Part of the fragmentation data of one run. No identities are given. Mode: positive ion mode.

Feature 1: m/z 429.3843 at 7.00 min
{165.094, 1000}  {149.098, 340}  {177.100, 307}  {163.113, 274}  {427.385, 231}  {167.109, 207}  {283.112, 207}  {164.088, 198}  {389.154, 189}  {80.949, 184}  {179.108, 184}  {190.902, 179}  {313.078, 179}  {427.298, 179}  {90.973, 175}  {411.348, 175}  {201.127, 165}  {163.156, 160}  {373.316, 160}  {164.117, 156}  {231.139, 151}  {178.133, 146}  {225.006, 146}  {387.147, 146}  {197.082, 142}  {157.001, 132}  {189.134, 132}  {301.139, 132}  {191.067, 127}  {243.080, 127}  {265.289, 123}  {311.288, 113}  {367.299, 113}  {208.890, 108}  {413.194, 94}  {414.348, 94}

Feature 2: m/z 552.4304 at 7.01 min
{550.630, 1000}  {298.351, 57}  {552.423, 46}  {198.142, 41}  {461.371, 39}  {458.359, 36}  {550.519, 34}  {81.071, 32}  {121.103, 30}  {250.107, 30}  {460.368, 30}  {131.085, 27}  {334.188, 27}  {549.342, 27}  {257.191, 27}  {550.567, 27}  {365.152, 26}  {459.377, 26}  {462.385, 26}  {193.161, 25}  {418.098, 25}  {80.951, 25}  {301.203, 25}  {172.116, 24}  {209.085, 24}  {132.990, 22}  {181.098, 22}  {183.118, 22}  {193.086, 22}  {209.058, 22}  {425.021, 22}  {550.259, 22}  {162.142, 21}  {187.155, 20}  {392.034, 20}  {472.342, 20}

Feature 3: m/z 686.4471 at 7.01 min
{686.438, 1000}  {167.065, 97}  {191.053, 76}  {508.879, 76}  {356.882, 70}  {161.024, 64}  {267.121, 64}  {450.750, 59}  {246.076, 57}  {494.960, 55}  {429.376, 53}  {445.142, 53}  {455.094, 53}  {645.442, 53}  {289.828, 49}  {641.185, 49}  {521.707, 47}  {684.335, 47}  {541.571, 45}  {337.105, 44}  {585.083, 44}  {621.105, 44}  {684.429, 44}  {317.215, 42}  {319.228, 42}  {519.429, 42}  {462.100, 34}  {206.897, 32}  {326.826, 30}  {341.030, 30}

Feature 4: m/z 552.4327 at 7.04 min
{550.631, 1000}  {552.434, 256}  {460.376, 250}  {461.381, 201}  {183.119, 69}  {119.088, 57}  {253.193, 57}  {146.110, 52}  {171.119, 41}  {131.085, 35}  {220.133, 34}  {225.163, 34}  {135.117, 31}  {237.165, 29}  {320.916, 28}  {394.315, 28}  {375.307, 28}  {170.104, 27}  {391.308, 27}  {473.378, 27}  {133.106, 26}  {137.098, 26}  {158.106, 26}  {312.056, 26}  {203.170, 26}  {205.053, 26}  {218.872, 26}  {310.225, 26}  {157.102, 25}  {187.150, 25}  {418.925, 25}  {111.103, 24}  {173.133, 24}  {212.159, 24}  {354.301, 24}  {408.335, 24}

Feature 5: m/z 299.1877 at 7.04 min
{299.186, 1000}  {163.981, 85}  {187.988, 77}  {260.826, 75}  {282.177, 61}  {194.973, 57}  {197.143, 51}  {190.901, 47}  {242.104, 40}  {202.892, 34}

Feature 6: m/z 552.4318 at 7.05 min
{550.631, 1000}  {552.436, 516}  {460.372, 335}  {461.380, 157}  {159.116, 112}  {211.146, 98}  {157.104, 85}  {177.164, 78}  {209.140, 64}  {171.117, 56}  {216.923, 55}  {199.152, 48}  {299.356, 48}  {283.204, 46}  {189.163, 41}  {256.230, 38}  {155.087, 37}  {96.080, 36}  {97.103, 36}  {549.209, 36}  {81.070, 34}  {176.154, 33}  {550.499, 32}  {509.513, 32}  {184.131, 31}  {185.134, 31}  {296.330, 31}  {305.188, 31}  {335.237, 31}  {169.103, 30}  {178.170, 30}  {180.891, 30}  {220.124, 30}  {161.134, 28}  {203.036, 28}  {258.033, 28}

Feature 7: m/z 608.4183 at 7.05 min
{608.421, 1000}  {605.447, 146}  {284.906, 126}  {179.148, 120}  {255.980, 100}  {158.964, 94}  {209.184, 91}  {355.820, 87}  {392.955, 87}  {80.946, 84}  {548.571, 84}  {606.534, 81}  {200.989, 78}  {598.682, 78}  {331.897, 71}  {560.948, 68}  {160.968, 58}  {443.013, 58}

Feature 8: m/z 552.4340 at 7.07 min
{550.631, 1000}  {460.367, 405}  {552.428, 373}  {461.376, 177}  {145.101, 126}  {159.119, 69}  {346.279, 67}  {157.103, 62}  {267.211, 57}  {175.152, 53}  {221.139, 52}  {142.937, 52}  {133.105, 51}  {81.071, 50}  {169.102, 48}  {296.214, 46}  {123.112, 45}  {196.123, 45}  {269.191, 45}  {239.180, 44}  {172.122, 43}  {281.243, 43}  {187.147, 41}  {279.225, 40}  {131.082, 37}  {263.187, 37}  {333.261, 37}  {309.225, 35}  {177.167, 33}  {549.341, 33}  {173.132, 32}  {311.288, 32}  {80.948, 32}  {549.521, 32}  {120.096, 31}  {223.893, 31}

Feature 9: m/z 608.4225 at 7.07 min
{608.415, 1000}  {268.934, 128}  {407.985, 128}  {327.140, 125}  {135.003, 121}  {377.102, 105}  {178.062, 96}  {282.306, 96}  {378.196, 96}  {322.065, 93}  {350.786, 83}  {463.063, 83}  {301.161, 80}  {466.384, 73}  {218.926, 67}  {605.414, 61}  {542.962, 54}

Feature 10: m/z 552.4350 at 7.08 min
{550.630, 1000}  {552.434, 397}  {460.372, 253}  {175.149, 106}  {461.382, 90}  {346.267, 66}  {267.208, 64}  {331.237, 60}  {354.291, 54}  {119.087, 52}  {196.125, 52}  {223.150, 50}  {293.225, 48}  {93.070, 42}  {349.270, 41}  {217.163, 40}  {218.185, 38}  {550.419, 38}  {145.105, 37}  {177.167, 37}  {407.319, 35}  {254.204, 35}  {121.101, 34}  {193.126, 33}  {195.119, 33}  {330.238, 33}  {107.966, 32}  {111.121, 32}  {161.115, 31}  {171.116, 30}  {206.168, 30}  {122.095, 30}  {133.101, 30}  {269.231, 30}  {298.358, 30}  {550.514, 30}

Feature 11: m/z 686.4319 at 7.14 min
{686.435, 1000}  {683.520, 82}  {216.922, 73}  {317.203, 67}  {569.366, 66}  {335.888, 63}  {352.813, 56}  {226.948, 53}  {129.936, 50}  {227.002, 50}  {244.991, 48}  {464.176, 42}  {517.055, 40}  {531.486, 40}  {661.410, 40}  {158.968, 37}  {299.060, 37}  {642.727, 37}  {345.139, 35}  {373.300, 35}  {129.088, 34}  {528.083, 34}  {546.741, 34}  {391.165, 32}  {237.109, 31}  {394.064, 31}  {401.252, 29}  {276.949, 28}  {429.082, 28}  {631.465, 28}  {682.550, 28}  {683.451, 28}  {239.091, 26}  {670.610, 26}  {684.824, 26}  {457.764, 25}

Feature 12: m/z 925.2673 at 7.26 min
{371.103, 1000}  {355.074, 545}  {429.088, 495}  {281.057, 375}  {445.128, 276}  {372.101, 263}  {299.063, 260}  {359.050, 251}  {207.033, 248}  {430.086, 229}  {356.081, 186}  {373.105, 180}  {297.087, 164}  {448.118, 164}  {326.998, 149}  {267.996, 146}  {446.120, 146}  {503.117, 146}  {593.148, 146}  {415.060, 139}  {282.027, 130}  {741.490, 127}  {520.123, 105}  {285.009, 102}  {429.038, 102}  {760.952, 102}  {295.104, 99}  {922.753, 99}  {306.862, 96}  {221.087, 93}  {272.971, 93}  {384.162, 93}  {688.028, 93}  {283.037, 90}  {357.070, 90}  {587.455, 90}

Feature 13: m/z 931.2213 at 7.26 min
{931.224, 1000}  {929.229, 738}  {357.076, 269}  {297.088, 164}  {363.942, 156}  {344.014, 148}  {300.064, 141}  {422.834, 137}  {632.815, 137}  {294.932, 133}  {720.760, 133}  {359.033, 125}  {488.851, 125}  {664.613, 125}  {927.237, 125}  {928.530, 117}  {372.108, 113}  {634.752, 113}  {408.798, 109}  {621.310, 109}  {763.797, 109}  {629.276, 105}  {393.897, 102}  {693.333, 98}  {446.118, 94}  {491.720, 94}  {536.443, 94}  {680.147, 94}  {796.536, 94}  {928.455, 94}  {385.181, 90}  {376.894, 86}  {449.122, 86}  {525.911, 86}  {527.924, 86}  {300.806, 82}

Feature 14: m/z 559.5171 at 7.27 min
{559.520, 1000}  {203.972, 146}  {154.981, 136}  {430.988, 112}  {513.082, 109}  {158.965, 100}  {101.868, 97}  {501.012, 94}  {247.945, 85}  {254.984, 85}  {556.503, 85}  {273.061, 82}  {216.921, 79}  {411.658, 79}  {489.756, 79}  {255.986, 67}  {449.804, 67}  {322.965, 61}  {340.780, 61}  {555.328, 48}

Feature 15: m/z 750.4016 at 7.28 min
{709.382, 1000}  {711.382, 534}  {710.379, 345}  {218.921, 189}  {712.391, 146}  {586.969, 105}  {427.967, 97}  {584.348, 97}  {581.057, 94}  {139.077, 92}  {337.199, 92}  {179.978, 86}  {415.763, 86}  {711.686, 86}  {712.340, 86}  {245.954, 84}  {384.039, 84}  {555.732, 84}  {748.015, 84}  {591.451, 76}  {382.792, 73}  {355.898, 70}  {483.314, 70}  {294.939, 67}  {388.296, 67}  {430.918, 67}  {452.837, 65}  {618.825, 65}  {746.515, 65}  {473.181, 62}  {748.642, 62}  {376.828, 59}  {437.204, 59}  {524.027, 59}  {260.937, 57}  {535.850, 57}

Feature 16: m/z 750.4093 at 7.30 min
{709.383, 1000}  {711.382, 593}  {710.384, 570}  {712.381, 127}  {679.474, 98}  {206.898, 95}  {216.924, 95}  {305.151, 89}  {571.494, 84}  {689.398, 84}  {368.346, 77}  {427.803, 77}  {637.284, 75}  {748.487, 75}  {227.954, 73}  {323.204, 73}  {410.772, 73}  {687.007, 73}  {446.883, 70}  {682.930, 70}  {679.333, 68}  {367.338, 66}  {747.565, 66}  {290.943, 64}  {362.922, 61}  {497.804, 61}  {523.979, 61}  {693.325, 61}  {693.356, 61}  {258.938, 59}  {355.794, 59}  {359.824, 59}  {415.025, 59}  {349.163, 57}  {411.052, 57}  {703.508, 57}

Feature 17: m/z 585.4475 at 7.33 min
{585.451, 1000}  {82.946, 120}  {216.922, 120}  {324.123, 106}  {226.960, 101}  {311.301, 92}  {218.929, 90}  {525.509, 90}  {541.432, 90}  {523.102, 83}  {332.850, 76}  {415.242, 76}  {118.886, 74}  {306.895, 74}  {394.994, 74}  {107.967, 71}  {161.019, 71}  {191.181, 71}  {346.894, 69}  {410.977, 69}  {381.805, 67}  {247.980, 65}  {251.941, 62}  {336.988, 62}  {447.916, 62}  {530.399, 62}  {342.768, 60}  {538.029, 60}  {518.872, 58}  {576.720, 58}  {302.796, 55}  {372.849, 55}  {484.679, 55}  {335.110, 51}  {384.720, 48}  {448.818, 48}

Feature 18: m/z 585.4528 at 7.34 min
{585.446, 1000}  {582.543, 88}  {218.922, 61}  {527.198, 60}  {538.543, 60}  {568.171, 58}  {285.987, 57}  {190.911, 55}  {572.092, 52}  {582.268, 51}  {90.979, 49}  {299.137, 49}  {80.948, 48}  {306.812, 48}  {243.947, 46}  {296.874, 46}  {336.919, 46}  {537.522, 43}  {120.988, 40}  {217.932, 40}  {226.948, 40}  {301.889, 40}  {302.001, 40}  {213.014, 39}  {99.043, 37}  {248.849, 37}  {446.797, 37}  {147.000, 36}  {172.982, 36}  {364.133, 36}  {583.261, 36}  {286.983, 34}  {299.313, 34}  {353.162, 34}  {440.132, 34}  {526.472, 34}

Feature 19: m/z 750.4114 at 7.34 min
{709.383, 1000}  {711.375, 745}  {694.367, 382}  {710.389, 382}  {693.343, 366}  {162.020, 193}  {331.147, 193}  {216.917, 190}  {201.907, 173}  {692.416, 154}  {184.892, 150}  {384.351, 147}  {281.153, 137}  {184.077, 127}  {712.376, 124}  {748.508, 124}  {271.081, 121}  {80.948, 111}  {706.380, 111}  {586.433, 105}  {695.356, 105}  {388.212, 101}  {218.932, 98}  {585.449, 98}  {632.429, 98}  {353.171, 95}  {656.288, 95}  {696.357, 95}  {410.856, 91}  {639.295, 91}  {264.166, 88}  {497.193, 88}  {682.851, 88}  {128.154, 85}  {242.964, 82}  {463.156, 82}

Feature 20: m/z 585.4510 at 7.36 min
{585.446, 1000}  {80.947, 147}  {185.880, 72}  {452.970, 68}  {135.120, 67}  {82.943, 65}  {158.969, 65}  {420.911, 58}  {541.026, 58}  {395.216, 57}  {583.438, 57}  {403.283, 55}  {572.687, 55}  {394.986, 53}  {462.393, 53}  {538.540, 53}  {206.899, 50}  {355.035, 50}  {175.039, 48}  {224.113, 48}  {226.960, 48}  {449.171, 48}  {449.912, 46}  {90.978, 45}  {165.116, 45}  {417.223, 45}  {79.042, 43}  {222.967, 43}  {582.480, 43}  {288.850, 41}  {583.500, 41}  {559.007, 39}  {535.264, 38}  {218.992, 36}  {345.769, 36}  {525.411, 36}

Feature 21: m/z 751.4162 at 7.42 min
{709.380, 1000}  {711.383, 879}  {710.372, 615}  {712.387, 338}  {693.349, 194}  {653.315, 175}  {694.360, 166}  {695.339, 156}  {749.534, 137}  {430.010, 134}  {119.090, 127}  {412.862, 118}  {244.095, 111}  {271.123, 111}  {655.312, 111}  {144.003, 108}  {216.928, 108}  {184.074, 105}  {200.949, 102}  {208.876, 102}  {509.056, 102}  {619.518, 102}  {206.890, 99}  {333.070, 99}  {588.734, 99}  {190.923, 96}  {317.047, 96}  {226.960, 92}  {380.832, 92}  {237.037, 89}  {287.704, 89}  {446.315, 89}  {694.560, 86}  {478.754, 83}  {579.638, 83}  {590.524, 83}

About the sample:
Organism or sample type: Homo sapiens
Mass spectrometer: maXis
Preparation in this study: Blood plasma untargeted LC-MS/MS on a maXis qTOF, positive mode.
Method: LC-MS/MS positive mode maXis
Clinical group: after antibiotics
Material: blood plasma
Treatment: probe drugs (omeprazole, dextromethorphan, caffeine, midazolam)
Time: 060 min after dosing
Dataset: INN - Drug Metabolism Blood
Keywords: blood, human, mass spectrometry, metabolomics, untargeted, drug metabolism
